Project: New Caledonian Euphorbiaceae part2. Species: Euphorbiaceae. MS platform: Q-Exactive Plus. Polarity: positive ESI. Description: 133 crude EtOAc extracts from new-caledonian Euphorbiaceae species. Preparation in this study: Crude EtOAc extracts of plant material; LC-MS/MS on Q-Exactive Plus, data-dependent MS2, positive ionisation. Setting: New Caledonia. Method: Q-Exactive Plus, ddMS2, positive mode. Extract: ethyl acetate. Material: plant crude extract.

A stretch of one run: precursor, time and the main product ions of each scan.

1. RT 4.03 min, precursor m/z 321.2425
strong (>30%): 81.070 95.086 109.102 145.101 159.117 173.133 185.133 203.144 267.209 285.221
medium (5-30%): 107.086 191.143 201.164 227.179

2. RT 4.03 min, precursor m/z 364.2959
strong (>30%): 332.269
medium (5-30%): 60.056 69.070 81.070 93.070 110.073 152.118 180.150 196.181 210.160 212.176 228.171 264.207 364.295

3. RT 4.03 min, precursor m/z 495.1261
strong (>30%): 63.907 63.911 495.128
medium (5-30%): 65.045 142.975 169.119

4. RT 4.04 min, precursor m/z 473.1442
strong (>30%): 149.023 193.049 341.065 359.076 385.091
medium (5-30%): 150.026 175.039 342.069 386.095 429.118 473.144
weak (<5%): 219.065 360.079 430.122

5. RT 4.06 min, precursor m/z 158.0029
strong (>30%): 106.992 125.003
medium (5-30%): 55.935 74.938 78.998 97.008 102.092 115.964 117.960 128.951 135.945
weak (<5%): 146.961

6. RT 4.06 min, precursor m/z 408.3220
strong (>30%): 254.186 272.197 408.322
medium (5-30%): 69.070 81.070 84.056 194.165 255.189 390.311
weak (<5%): 95.086

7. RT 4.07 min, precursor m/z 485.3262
strong (>30%): 105.070 119.086 121.101 133.101 145.101 159.117 173.132 187.148 201.163 203.179 215.143 231.137 467.315
medium (5-30%): 213.128

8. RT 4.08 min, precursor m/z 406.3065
strong (>30%): 252.170 270.181 406.306
medium (5-30%): 63.950 69.070 81.070 84.056 93.070 95.086 96.056 98.072 192.150 210.160 346.285

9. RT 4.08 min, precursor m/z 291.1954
strong (>30%): 57.034 67.055 81.070 91.055 93.070 95.086 105.070 109.065 117.070 119.086 135.080 145.101 147.080 273.185

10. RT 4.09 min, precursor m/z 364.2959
strong (>30%): 84.056 98.097 140.118 208.181 210.160 228.171 332.269 364.295
medium (5-30%): 69.070 81.070 84.081 194.165 196.181 346.284

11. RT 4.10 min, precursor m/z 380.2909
strong (>30%): 72.056 140.118 224.175
medium (5-30%): 60.056 69.070 81.070 138.102 156.113 206.165 210.160 212.139 212.175 294.217 348.264

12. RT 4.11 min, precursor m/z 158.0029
strong (>30%): 106.992 125.003
medium (5-30%): 55.935 74.938 78.998 97.008 102.092 115.964 117.960 128.951 135.945
weak (<5%): 146.961

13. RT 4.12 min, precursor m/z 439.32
strong (>30%): 95.086 107.086 119.086 121.101 133.101 145.101 161.096 175.148 177.164 187.148 189.164 201.164 203.143 203.179

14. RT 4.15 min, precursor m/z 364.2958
strong (>30%): 84.056 208.181 210.160 332.269 364.295
medium (5-30%): 60.056 69.070 81.070 84.081 98.097 140.118 196.181 228.171 346.285

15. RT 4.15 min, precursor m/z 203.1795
strong (>30%): 84.960 95.086 109.101 133.101 147.117 203.179
medium (5-30%): 81.070 93.070 105.070 107.086 119.086 121.101 161.132 175.148

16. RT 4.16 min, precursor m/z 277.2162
strong (>30%): 67.055 69.070 79.055 81.070 93.070 95.086 107.086 121.101 135.117 277.216
medium (5-30%): 64.027 119.086 147.117 149.132

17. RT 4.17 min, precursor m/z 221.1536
strong (>30%): 79.055 81.070 93.070 95.086 107.086 119.086 161.132
medium (5-30%): 91.055 95.050 105.070 121.101 133.101 185.133 221.154

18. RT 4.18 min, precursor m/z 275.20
strong (>30%): 81.070 91.055 93.070 105.070 107.086 119.086 133.101 147.117 215.143 275.200
medium (5-30%): 67.055 95.086 121.101 145.101

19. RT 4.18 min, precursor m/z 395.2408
strong (>30%): 98.097 311.117
medium (5-30%): 182.154 194.129 335.216 364.223 395.241

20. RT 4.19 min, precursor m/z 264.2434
strong (>30%): 60.056 128.118
medium (5-30%): 69.070 81.070 95.086 264.243

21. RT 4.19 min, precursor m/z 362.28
strong (>30%): 60.056 81.070 93.070 226.155 330.254
medium (5-30%): 69.070 84.056 95.086 107.086 109.101 135.117 194.165 196.145 362.280

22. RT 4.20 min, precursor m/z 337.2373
strong (>30%): 67.055 81.070 83.086 93.070 95.086 107.086 109.101 111.081 121.101 133.101 147.117 149.133 165.128 277.216

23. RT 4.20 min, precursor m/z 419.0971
strong (>30%): 389.050
medium (5-30%): 361.055 371.040 375.071 390.053 404.074 419.097
weak (<5%): 343.044

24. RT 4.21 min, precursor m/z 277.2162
strong (>30%): 67.055 69.070 79.055 81.070 93.070 95.086 107.086 111.081 119.086 121.101 133.101 135.117 137.060 277.216

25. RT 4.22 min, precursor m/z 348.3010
strong (>30%): 60.056 81.070
medium (5-30%): 69.070 72.056 93.070 95.086 107.086 135.117 194.165 195.169 196.181 330.290 348.300
weak (<5%): 212.175

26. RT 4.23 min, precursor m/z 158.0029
strong (>30%): 106.992 125.003
medium (5-30%): 55.935 74.938 78.998 97.008 115.964 117.960 128.951 135.945
weak (<5%): 102.092 146.961

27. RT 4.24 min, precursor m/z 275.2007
strong (>30%): 67.055 81.070 91.055 93.070 95.086 105.070 107.086 119.086 133.101 145.101 147.117 217.007 226.013 275.200

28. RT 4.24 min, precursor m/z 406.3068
strong (>30%): 81.070 84.056 210.160 252.171 270.181 346.285 406.307
medium (5-30%): 69.071 95.086 192.150 212.118 220.181 254.186 388.296

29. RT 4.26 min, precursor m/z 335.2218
strong (>30%): 99.044 139.112 179.107 187.148 205.159 299.200 317.211
medium (5-30%): 95.086 113.096 121.101 125.060 163.148 165.091 257.190

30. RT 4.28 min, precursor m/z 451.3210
strong (>30%): 81.070 95.086 107.086 109.102 119.086 121.101 133.101 145.101 159.117 173.133 187.148 199.148 201.164 213.164

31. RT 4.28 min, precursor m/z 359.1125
strong (>30%): 177.055 257.081 271.096 281.080 295.096 299.091 344.052
medium (5-30%): 191.034 231.065 245.044 253.086 267.101 323.091 328.057

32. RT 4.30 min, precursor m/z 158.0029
strong (>30%): 106.992 125.003
medium (5-30%): 55.935 74.938 78.998 97.008 115.964 117.960 128.951 135.945

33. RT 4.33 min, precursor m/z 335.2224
strong (>30%): 139.112 179.107 187.148 205.159 299.201 317.211
medium (5-30%): 95.086 99.044 105.070 119.086 125.060 133.102 229.123 275.200

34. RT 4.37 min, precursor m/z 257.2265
strong (>30%): 95.086 107.086 109.102 119.086 121.101 135.117 145.101 159.117 173.133 187.148 201.164 257.226
medium (5-30%): 81.070 149.133

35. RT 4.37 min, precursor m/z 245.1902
strong (>30%): 81.071 95.086 107.086 171.117 185.133 227.180 245.190
medium (5-30%): 93.070 105.070 109.102 119.086 121.102 145.102 189.128

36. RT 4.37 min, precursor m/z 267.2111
strong (>30%): 211.148 267.211
medium (5-30%): 95.086 107.086 119.086 145.101 157.102 159.117 169.102 171.117 173.133 183.117 197.133 225.164

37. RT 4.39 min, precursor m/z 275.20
strong (>30%): 81.070 91.055 93.070 95.086 105.070 119.086 133.101 145.101 147.117 159.117 275.200
medium (5-30%): 107.086 131.085 173.132

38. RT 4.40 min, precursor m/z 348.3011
strong (>30%): 60.056 81.070 348.300
medium (5-30%): 69.070 72.056 93.070 95.086 107.086 109.101 135.117 196.181 210.160 211.163 212.176

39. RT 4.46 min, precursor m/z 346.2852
strong (>30%): 84.056 210.160 346.285
medium (5-30%): 60.056 69.070 81.070 95.086
weak (<5%): 93.070

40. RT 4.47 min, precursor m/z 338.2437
strong (>30%): 140.118 278.222
medium (5-30%): 60.056 93.070 98.097 306.218 338.240
weak (<5%): 123.092 168.113 280.201

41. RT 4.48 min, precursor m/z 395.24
strong (>30%): 98.097 311.117
medium (5-30%): 63.936 63.940 182.154 195.099 235.130 335.218 395.239

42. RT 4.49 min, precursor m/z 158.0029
strong (>30%): 97.008 106.992 125.003
medium (5-30%): 55.935 74.938 78.998 115.964 117.960 128.951 135.945
weak (<5%): 146.961

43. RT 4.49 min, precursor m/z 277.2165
strong (>30%): 55.019 67.055 69.071 79.055 81.070 93.070 95.086 105.070 107.086 109.101 111.081 121.101 133.101 135.117

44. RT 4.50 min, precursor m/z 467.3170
strong (>30%): 95.086 105.070 107.086 119.086 121.102 133.101 145.101 147.117 159.117 173.133 187.148 189.164 201.164 215.180

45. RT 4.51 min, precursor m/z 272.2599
strong (>30%): 58.066 104.072 272.260
medium (5-30%): 57.071 71.086 85.102 258.053
weak (<5%): 63.952

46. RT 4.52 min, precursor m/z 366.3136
strong (>30%): 69.071 72.057 81.071 212.177 230.188 366.314
medium (5-30%): 60.057 63.886 95.087 107.086 123.118 135.118 152.144 194.166

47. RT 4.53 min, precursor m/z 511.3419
strong (>30%): 467.352 511.342
medium (5-30%): 468.356

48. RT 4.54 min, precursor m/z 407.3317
strong (>30%): 95.086 107.086 109.102 121.102 133.101 173.133 187.148 213.164 215.180
medium (5-30%): 119.086 145.101 189.164 201.164 407.332

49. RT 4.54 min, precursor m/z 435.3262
strong (>30%): 95.086 107.086 109.102 119.086 133.101 145.101 159.117 173.133 175.148 187.148 189.164 199.148 201.164 213.164

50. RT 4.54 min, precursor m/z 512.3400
strong (>30%): 467.350 512.343
medium (5-30%): 468.353

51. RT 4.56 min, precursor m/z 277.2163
strong (>30%): 67.055 79.055 81.070 93.070 95.086 107.086 121.101 135.117 149.132 277.216
medium (5-30%): 69.071 83.086 109.101 133.101

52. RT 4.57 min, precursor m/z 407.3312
strong (>30%): 81.070 95.086 105.070 107.086 109.102 119.086 121.101 133.101 145.101 173.133 187.148 201.164 213.164 215.179

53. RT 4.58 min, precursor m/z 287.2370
strong (>30%): 81.070 95.086 107.086 109.101 119.086 137.096 151.112 177.127 189.164 213.164 229.195 269.226 287.237
medium (5-30%): 135.117

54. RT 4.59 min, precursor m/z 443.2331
strong (>30%): 415.201 443.233
medium (5-30%): 416.205

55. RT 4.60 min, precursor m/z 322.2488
strong (>30%): 168.113 186.124 212.176 322.249
medium (5-30%): 69.070 81.070 93.070 135.117 153.128 304.238
weak (<5%): 84.056 213.179

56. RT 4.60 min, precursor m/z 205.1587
strong (>30%): 81.070 93.070 95.086 107.086 121.101 123.117 131.086 145.101 175.148 187.148 205.159
medium (5-30%): 67.055 105.070 119.086

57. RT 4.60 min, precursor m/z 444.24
strong (>30%): 415.202 416.205 444.236

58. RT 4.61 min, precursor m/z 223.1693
strong (>30%): 67.055 69.071 79.055 81.070 93.070 95.086 107.086 109.101 121.101 135.117 137.132 177.164 205.159
medium (5-30%): 55.055

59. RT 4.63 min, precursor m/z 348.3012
strong (>30%): 212.176 348.301
medium (5-30%): 69.071 81.070

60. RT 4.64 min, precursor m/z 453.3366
strong (>30%): 95.086 105.070 107.086 109.101 119.086 121.101 133.101 145.101 159.116 173.132 187.148 189.164 201.164 215.180
